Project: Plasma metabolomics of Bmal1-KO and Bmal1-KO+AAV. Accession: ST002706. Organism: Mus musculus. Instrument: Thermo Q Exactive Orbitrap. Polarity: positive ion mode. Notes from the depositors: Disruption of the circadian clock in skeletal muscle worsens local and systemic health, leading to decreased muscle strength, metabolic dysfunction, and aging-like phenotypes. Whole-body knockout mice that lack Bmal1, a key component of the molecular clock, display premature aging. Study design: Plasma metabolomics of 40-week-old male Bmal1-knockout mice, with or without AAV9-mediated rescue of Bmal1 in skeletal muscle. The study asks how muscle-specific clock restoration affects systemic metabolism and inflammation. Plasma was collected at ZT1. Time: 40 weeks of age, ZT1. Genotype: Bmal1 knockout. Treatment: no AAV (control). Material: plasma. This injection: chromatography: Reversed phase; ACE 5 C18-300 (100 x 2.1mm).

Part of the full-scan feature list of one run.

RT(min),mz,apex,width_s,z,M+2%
15.69,303.231,9.9e4,4,1,-
15.70,400.341,3.8e5,5,1,-
15.73,89.507,4.8e5,41,-,-
15.73,303.288,1.0e5,7,1,-
15.73,320.315,9.4e4,7,-,-
15.73,107.070,2.4e5,7,-,-
15.75,364.341,4.9e5,3,-,-
15.75,347.314,1.5e5,3,1,-
15.76,371.100,2.2e5,3,1,25
15.76,554.174,3.5e5,3,1,41
15.77,90.507,1.7e5,1,-,-
15.80,90.507,1.7e5,1,-,-
15.82,329.246,4.4e5,2,1,-
15.83,635.488,1.6e5,6,2,-
15.83,235.205,1.3e5,5,-,-
15.83,365.344,1.2e5,4,-,-
15.86,98.014,1.8e5,138,-,-
15.88,90.507,1.8e5,2,-,-
15.88,270.278,1.8e5,4,-,-
15.88,426.356,3.7e5,5,1,6
15.90,90.507,2.0e5,3,-,-
15.92,84.064,2.4e5,5,-,-
15.93,347.314,1.3e5,4,-,-
15.95,785.585,8.0e5,137,-,-
15.97,90.507,1.8e5,2,-,-
16.01,90.507,1.9e5,2,-,-
16.01,200.164,1.4e5,4,1,-
16.03,664.508,1.0e5,6,-,-
16.04,90.507,1.9e5,1,-,-
16.06,256.262,4.5e5,4,1,-
16.07,305.246,2.3e5,3,-,-
16.11,259.190,1.0e5,4,-,-
16.12,332.278,4.2e5,4,1,-
16.12,337.234,1.8e5,4,1,-
16.12,462.360,2.0e5,26,1,-
16.12,90.507,1.8e5,3,-,-
16.15,445.333,1.1e5,26,-,-
16.15,90.507,1.8e5,3,-,-
16.17,331.283,1.6e5,4,-,-
16.20,90.507,1.8e5,3,-,-
16.23,552.401,2.7e5,8,-,-
16.25,99.512,3.7e5,123,-,-
16.27,108.518,1.1e5,56,-,-
16.29,90.507,1.8e5,4,-,-
16.30,442.406,3.8e5,97,-,-
16.30,100.510,1.5e5,127,-,-
16.30,750.541,1.4e5,23,1,-
16.31,281.246,2.8e5,4,1,-
16.31,263.236,1.3e5,4,-,-
16.32,443.409,1.2e5,94,-,-
16.32,90.507,2.1e5,1,-,-
16.32,744.551,1.6e5,50,-,-
16.32,337.166,1.3e5,4,1,-
16.36,90.507,1.8e5,2,-,-
16.37,90.507,1.7e5,2,-,-
16.38,282.278,2.1e5,7,-,-
16.42,830.566,8.5e5,46,1,-
16.42,90.507,1.9e5,2,-,-
16.42,852.549,1.7e5,28,1,-
16.44,90.507,1.9e5,2,-,-
16.47,90.507,1.8e5,3,-,-
16.50,90.507,2.0e5,1,-,-
16.53,90.507,1.9e5,1,-,-
16.57,90.507,2.1e5,2,-,-
16.58,91.505,9.5e4,122,-,-
16.61,90.507,2.1e5,2,-,-
16.64,392.286,2.0e5,9,-,-
16.66,90.507,1.8e5,1,-,-
16.66,391.283,7.2e5,10,-,-
16.66,413.264,1.0e5,6,1,-
16.67,367.333,1.8e5,38,-,-
16.69,90.507,2.1e5,2,-,-
16.71,90.507,2.1e5,2,-,-
16.75,630.191,1.6e5,2,1,18
16.75,628.193,3.3e5,2,-,-
16.75,629.193,2.2e5,2,-,-
16.77,90.507,2.0e5,3,-,-
16.78,84.064,4.3e5,3,-,-
16.79,754.534,1.1e5,22,1,-
16.80,109.522,4.6e5,131,-,-
16.80,408.307,4.4e5,3,-,-
16.80,211.169,1.2e5,6,-,-
16.81,208.169,2.5e5,3,-,-
16.81,198.185,1.9e5,3,1,-
16.81,191.142,1.0e5,3,-,-
16.81,84.064,4.1e5,3,-,-
16.81,244.190,3.9e5,3,1,-
16.81,209.153,2.3e5,3,1,-
16.81,90.507,2.3e5,7,-,-
16.81,112.520,1.2e5,128,-,-
16.81,409.310,1.1e5,3,-,-
16.82,675.673,1.1e5,4,1,-
16.86,84.064,4.5e5,2,-,-
16.86,100.076,9.4e4,129,-,-
16.89,820.521,1.1e5,19,-,-
16.90,795.612,1.2e5,23,-,-
16.90,230.139,2.1e5,58,-,-
16.91,84.064,4.9e5,2,-,-
16.91,132.531,3.1e5,16,-,-
16.91,805.552,7.5e5,19,-,-
